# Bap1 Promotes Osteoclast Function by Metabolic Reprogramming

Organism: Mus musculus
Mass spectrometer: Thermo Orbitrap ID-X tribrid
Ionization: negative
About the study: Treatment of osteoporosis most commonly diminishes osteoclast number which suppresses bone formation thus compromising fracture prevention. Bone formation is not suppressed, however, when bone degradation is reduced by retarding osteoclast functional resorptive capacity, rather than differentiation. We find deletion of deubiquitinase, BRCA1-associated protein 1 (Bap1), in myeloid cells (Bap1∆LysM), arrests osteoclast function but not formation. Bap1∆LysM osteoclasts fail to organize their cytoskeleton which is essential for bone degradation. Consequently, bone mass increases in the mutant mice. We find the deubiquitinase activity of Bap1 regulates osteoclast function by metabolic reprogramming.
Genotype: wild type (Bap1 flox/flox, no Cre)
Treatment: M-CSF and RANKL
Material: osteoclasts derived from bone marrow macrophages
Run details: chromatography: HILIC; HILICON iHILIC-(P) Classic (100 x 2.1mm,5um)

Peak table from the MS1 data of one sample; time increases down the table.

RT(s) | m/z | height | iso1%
890 | 112.052 | 1.9e4 | -
890 | 93.019 | 4.5e3 | -
892 | 91.030 | 1.1e4 | -
892 | 100.040 | 8.0e3 | -
894 | 196.939 | 3.6e4 | -
894 | 96.970 | 1.3e4 | -
894 | 126.905 | 1.1e4 | -
894 | 109.041 | 9.4e3 | -
894 | 114.936 | 2.2e3 | -
894 | 159.015 | 1.2e3 | -
896 | 112.052 | 1.9e4 | -
896 | 111.020 | 9.7e3 | -
897 | 97.041 | 1.1e4 | -
899 | 80.965 | 8.9e3 | -
899 | 141.020 | 1.7e3 | -
901 | 91.030 | 1.2e4 | 7
903 | 196.939 | 3.2e4 | -
903 | 116.928 | 1.1e4 | -
903 | 88.004 | 8.7e3 | -
903 | 93.019 | 4.5e3 | -
903 | 182.931 | 1.3e3 | -
905 | 121.041 | 1.6e4 | -
905 | 151.061 | 3.0e3 | -
905 | 141.019 | 2.0e3 | -
907 | 116.035 | 1.3e4 | -
909 | 156.945 | 7.2e3 | -
909 | 174.962 | 1.7e3 | -
911 | 196.939 | 3.3e4 | -
911 | 93.019 | 4.1e3 | -
913 | 173.497 | 4.2e3 | -
915 | 130.087 | 1.7e4 | -
915 | 91.030 | 1.2e4 | -
915 | 123.902 | 1.0e4 | -
915 | 312.823 | 1.4e3 | -
917 | 96.977 | 4.2e3 | -
917 | 145.051 | 2.5e3 | -
917 | 163.051 | 1.3e3 | -
919 | 82.041 | 1.2e4 | -
919 | 172.063 | 1.5e3 | -
921 | 115.051 | 1.1e4 | -
923 | 121.030 | 9.8e3 | -
923 | 98.026 | 1.4e3 | -
924 | 173.496 | 4.4e3 | -
926 | 91.030 | 1.2e4 | -
926 | 123.902 | 1.0e4 | -
926 | 113.036 | 1.0e4 | -
926 | 80.965 | 9.6e3 | -
926 | 78.959 | 2.6e3 | -
928 | 196.939 | 3.3e4 | -
928 | 88.004 | 7.9e3 | -
930 | 114.936 | 3.8e3 | -
932 | 174.952 | 1.7e3 | -
932 | 156.942 | 1.2e3 | -
934 | 82.041 | 1.1e4 | -
934 | 116.072 | 9.0e3 | -
934 | 174.953 | 2.5e3 | -
936 | 93.009 | 3.5e4 | -
936 | 91.040 | 1.5e4 | -
936 | 93.019 | 4.5e3 | -
938 | 130.087 | 1.7e4 | -
938 | 134.047 | 1.6e4 | -
940 | 156.944 | 6.1e3 | -
940 | 114.936 | 4.8e3 | -
940 | 156.950 | 1.8e3 | -
940 | 181.062 | 1.4e3 | -
942 | 96.970 | 1.3e4 | -
942 | 166.054 | 1.1e4 | -
942 | 141.020 | 3.6e3 | -
944 | 116.035 | 1.2e4 | -
946 | 80.965 | 7.6e3 | -
946 | 90.010 | 6.6e3 | -
948 | 130.087 | 1.6e4 | -
948 | 82.041 | 1.2e4 | -
951 | 96.977 | 4.5e3 | -
951 | 78.959 | 2.3e3 | -
953 | 196.939 | 2.8e4 | -
953 | 116.035 | 1.5e4 | -
953 | 95.980 | 7.3e3 | -
